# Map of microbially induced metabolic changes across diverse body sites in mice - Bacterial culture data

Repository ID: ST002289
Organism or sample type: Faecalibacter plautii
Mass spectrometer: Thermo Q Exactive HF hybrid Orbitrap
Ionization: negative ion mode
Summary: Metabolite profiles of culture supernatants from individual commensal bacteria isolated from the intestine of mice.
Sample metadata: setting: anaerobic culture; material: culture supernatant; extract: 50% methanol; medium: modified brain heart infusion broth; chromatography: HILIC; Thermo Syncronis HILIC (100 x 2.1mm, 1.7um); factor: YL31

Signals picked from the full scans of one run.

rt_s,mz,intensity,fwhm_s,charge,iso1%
526,180.899,1.1e4,3,-,-
526,198.892,6.2e4,4,-,-
526,135.970,2.1e4,9,-,-
526,179.884,1.9e4,4,-,-
526,251.876,1.7e4,4,-,-
526,224.881,1.7e4,4,-,-
526,157.931,1.6e4,5,-,-
526,333.998,1.6e4,6,-,-
526,129.019,1.5e4,8,-,-
526,186.964,1.5e4,4,-,-
526,227.936,1.3e4,3,-,-
526,119.976,1.3e4,7,-,-
526,260.887,1.3e4,3,-,-
526,117.019,1.2e4,10,-,-
526,304.066,1.1e4,5,-,-
527,147.029,9.1e4,6,1,6
527,208.916,9.0e4,4,-,-
527,88.988,6.2e4,6,-,-
527,57.975,5.5e4,7,-,-
527,278.898,5.4e4,4,-,-
527,216.853,4.8e4,6,-,-
527,504.145,3.1e4,5,1,24
527,403.134,2.2e4,6,1,16
527,101.024,2.2e4,6,-,-
527,306.967,1.8e4,4,-,-
527,248.908,1.6e4,4,-,-
527,330.869,1.4e4,3,-,-
527,310.878,1.2e4,4,-,-
527,277.032,1.2e4,4,-,-
527,180.921,1.2e4,5,-,-
527,112.040,1.1e4,6,-,-
528,61.988,9.7e4,8,-,-
528,178.948,7.5e4,7,1,3
528,165.019,7.4e4,9,1,9
528,251.912,7.2e4,6,-,-
528,161.045,6.7e4,12,1,6
528,275.124,6.6e4,3,-,-
528,137.035,6.3e4,81,1,6
528,304.913,3.9e4,6,-,-
528,207.050,3.2e4,11,-,-
528,149.045,2.7e4,7,-,-
528,549.177,2.6e4,3,-,-
528,531.192,2.5e4,5,1,23
528,164.926,2.5e4,5,-,-
528,215.066,2.2e4,8,-,-
528,550.189,2.0e4,3,-,-
528,177.040,1.5e4,7,-,-
528,278.980,1.4e4,6,-,-
528,296.064,5.4e4,9,1,11
528,242.942,3.4e4,9,-,-
528,117.919,2.6e4,3,-,-
528,121.029,2.0e4,10,-,-
529,117.928,8.9e4,58,-,-
529,118.926,1.9e4,83,-,-
529,96.987,1.9e4,7,-,-
529,195.905,1.4e4,7,-,-
531,96.951,1.2e4,5,-,-
531,175.959,7.3e4,5,-,-
531,171.910,7.2e4,13,-,-
531,114.934,4.0e4,25,-,-
533,273.977,1.9e4,26,-,-
533,172.910,1.1e4,13,-,-
534,142.928,6.8e4,5,-,-
534,188.949,2.9e4,17,-,-
534,100.926,4.7e4,3,-,-
534,100.914,1.9e4,5,-,-
534,115.897,1.6e4,5,-,-
534,202.957,1.3e4,29,-,-
535,134.864,3.2e4,3,-,-
535,224.802,1.2e4,4,-,-
535,569.681,1.1e4,8,2,38
536,100.926,5.3e4,3,-,-
536,145.931,4.6e4,29,-,-
536,173.962,1.3e4,25,-,-
537,243.967,1.0e5,22,-,-
537,100.914,2.2e4,8,-,-
537,115.897,1.9e4,8,-,-
537,245.946,1.7e4,38,-,-
537,244.967,1.2e4,20,-,-
538,117.919,8.3e4,40,-,-
538,101.941,2.0e4,11,-,-
538,102.937,1.8e4,11,-,-
538,157.967,1.7e4,30,-,-
538,578.686,3.9e4,5,2,45
538,117.924,2.1e4,9,-,-
539,132.867,5.1e4,3,-,-
540,172.946,1.6e4,20,-,-
541,100.926,5.4e4,3,-,-
541,100.952,2.2e4,18,-,-
541,98.972,1.1e4,55,-,-
541,166.054,1.6e4,44,-,-
542,261.977,1.5e4,27,-,-
543,102.932,9.1e4,77,-,-
543,101.941,2.4e4,7,-,-
543,134.865,2.0e4,25,-,-
543,119.924,1.4e4,17,-,-
543,136.862,1.2e4,42,-,-
544,100.926,6.1e4,5,-,-
544,97.931,2.9e4,14,-,-
544,331.106,2.5e4,15,-,-
544,193.926,2.0e4,37,-,-
544,83.931,1.3e4,17,-,-
545,101.924,1.4e4,73,-,-
546,100.914,2.2e4,8,-,-
547,119.907,2.1e4,11,-,-
547,142.928,9.7e4,85,-,-
547,233.930,1.3e4,16,-,-
548,183.933,6.5e4,51,-,-
548,115.943,1.8e4,15,-,-
548,146.927,1.8e4,22,-,-
550,100.914,2.1e4,5,-,-
551,119.924,1.5e4,21,-,-
552,174.925,1.2e4,127,-,-
553,100.926,6.0e4,8,-,-
553,100.952,2.1e4,20,-,-
553,115.944,1.8e4,22,-,-
553,286.094,1.2e4,67,-,-
553,158.900,1.2e4,14,-,-
553,192.928,4.2e4,94,-,-
553,115.897,1.9e4,17,-,-
554,100.926,5.1e4,3,-,-
554,100.914,2.2e4,14,-,-
555,97.931,3.0e4,11,-,-
556,129.936,2.8e4,86,-,-
556,101.941,2.8e4,12,-,-
556,100.952,2.1e4,7,-,-
556,144.955,1.1e4,58,-,-
557,117.055,1.2e4,69,-,-
558,100.926,5.2e4,4,-,-
558,102.937,2.1e4,57,-,-
558,100.914,1.6e4,5,-,-
559,100.953,1.8e4,5,-,-
560,100.926,5.8e4,3,-,-
560,331.106,2.0e4,7,-,-
560,146.927,1.7e4,9,-,-
560,114.934,3.2e4,14,-,-
560,100.952,2.1e4,18,-,-
562,100.926,6.6e4,9,1,6
563,331.107,2.2e4,17,-,-
563,155.873,1.1e4,44,-,-
563,193.926,2.4e4,20,-,-
564,158.900,1.6e4,17,-,-
567,114.934,2.7e4,4,-,-
568,136.892,1.5e4,93,-,-
569,100.914,2.1e4,11,-,-
569,115.897,1.7e4,10,-,-
570,117.928,7.0e4,45,-,-
570,100.926,5.8e4,5,-,-
571,97.931,2.9e4,17,-,-
571,83.930,1.3e4,25,-,-
572,101.941,2.6e4,8,-,-
572,146.927,1.8e4,8,-,-
572,146.921,5.5e4,67,-,-
572,128.928,3.4e4,86,-,-
572,117.924,2.0e4,8,-,-
572,115.897,1.7e4,16,-,-
572,144.890,1.1e4,42,-,-
573,117.919,7.5e4,34,-,-
573,137.891,2.1e4,77,-,-
574,96.969,5.6e4,21,-,-
575,189.920,2.6e4,95,-,-
576,352.852,1.1e4,82,-,-
577,328.808,3.0e4,82,-,-
578,100.914,1.9e4,27,-,-
578,166.053,1.3e4,38,-,-
578,119.924,1.3e4,11,-,-
578,146.927,1.8e4,8,-,-
578,179.891,1.2e4,84,-,-
581,100.926,5.4e4,13,-,-
582,119.907,4.2e4,36,-,-
582,101.941,2.6e4,12,-,-
583,117.924,2.0e4,36,-,-
583,224.802,1.6e4,90,-,-
584,331.106,1.7e4,14,-,-
584,119.924,1.2e4,8,-,-
585,100.926,4.7e4,3,-,-
585,97.931,2.2e4,27,-,-
585,103.040,1.4e4,208,-,-
585,84.938,1.1e4,22,-,-
586,116.035,3.7e4,51,-,-
587,115.943,1.4e4,20,-,-
588,100.914,1.8e4,3,-,-
588,312.835,4.1e4,67,1,22
588,100.926,3.9e4,3,-,-
588,145.931,1.8e4,5,-,-
589,195.050,1.8e4,51,-,-
590,144.066,1.7e4,238,-,-
591,101.941,2.3e4,6,-,-
592,115.897,1.3e4,11,-,-
594,83.930,1.1e4,37,-,-
594,179.055,2.7e4,10,-,-
596,96.969,3.4e4,8,-,-
596,145.931,1.5e4,14,-,-
597,101.941,1.9e4,10,-,-
600,100.914,1.5e4,9,-,-
602,114.934,2.4e4,5,-,-
602,331.106,1.3e4,8,-,-
602,115.897,1.2e4,20,-,-
603,96.969,2.7e4,14,-,-
603,179.055,2.1e4,17,-,-
606,100.926,4.0e4,8,-,-
606,101.941,1.8e4,3,-,-
606,100.915,1.2e4,13,-,-
607,114.934,1.9e4,14,-,-
609,101.941,1.7e4,3,-,-
610,117.919,4.9e4,6,-,-
610,119.907,4.5e4,89,-,-
610,193.926,3.2e4,52,1,4
612,101.941,1.7e4,4,-,-
614,207.836,5.7e4,21,-,-
616,331.106,1.3e4,53,-,-
617,117.919,4.0e4,18,-,-
617,116.035,2.8e4,3,-,-
618,96.969,2.0e4,4,-,-
618,101.941,1.6e4,22,-,-
621,96.969,2.0e4,22,-,-
621,114.934,1.6e4,4,-,-
622,116.035,2.7e4,14,-,-
624,125.873,2.2e4,88,-,-
628,209.833,2.3e4,84,-,-
628,100.926,2.2e4,3,-,-
630,117.924,1.2e4,14,-,-
631,217.864,3.8e4,102,-,-
632,215.867,6.0e4,94,-,-
634,205.839,7.4e4,96,-,-
634,207.836,7.1e4,27,1,2
635,142.928,4.5e4,58,-,-
635,127.870,1.4e4,77,-,-
635,116.035,2.5e4,8,-,-
636,100.926,2.0e4,2,-,-
638,100.926,2.2e4,8,-,-
639,101.941,1.2e4,8,-,-
641,116.035,2.5e4,32,-,-
641,114.934,1.5e4,50,-,-
644,96.969,1.4e4,17,-,-
650,117.928,2.7e4,13,1,9
650,96.960,1.4e4,5,-,-
654,255.821,1.6e4,27,-,-
654,197.807,4.7e4,23,1,2
654,195.810,3.6e4,22,1,4
657,207.836,6.4e4,54,-,-
657,257.818,1.5e4,7,-,-
657,117.919,2.4e4,6,-,-
659,117.928,2.8e4,9,1,8
664,117.919,2.6e4,10,-,-
665,192.928,3.2e4,36,-,-
668,117.928,2.4e4,3,-,-
670,100.926,2.1e4,36,-,-
670,96.969,1.2e4,12,-,-
673,117.919,2.7e4,10,-,-
676,116.920,1.1e5,10,-,-
678,116.035,2.3e4,31,-,-
680,117.928,2.4e4,10,-,-
685,192.928,3.2e4,21,-,-
685,100.926,1.6e4,5,-,-
686,117.919,2.7e4,10,-,-
686,117.928,2.3e4,5,1,9
686,144.066,1.3e4,38,-,-
690,146.923,3.0e4,52,-,-
692,100.926,1.9e4,11,-,-
693,192.928,4.0e4,24,-,-
693,117.928,2.9e4,31,-,-
693,117.919,2.9e4,8,-,-
693,331.106,1.1e4,13,1,17
694,100.926,1.6e4,3,-,-
700,331.106,1.1e4,11,-,-
702,119.907,2.2e4,9,-,-
707,117.919,2.9e4,17,-,-
708,100.926,1.6e4,4,-,-
710,116.035,2.0e4,8,-,-
711,207.836,2.8e4,6,-,-
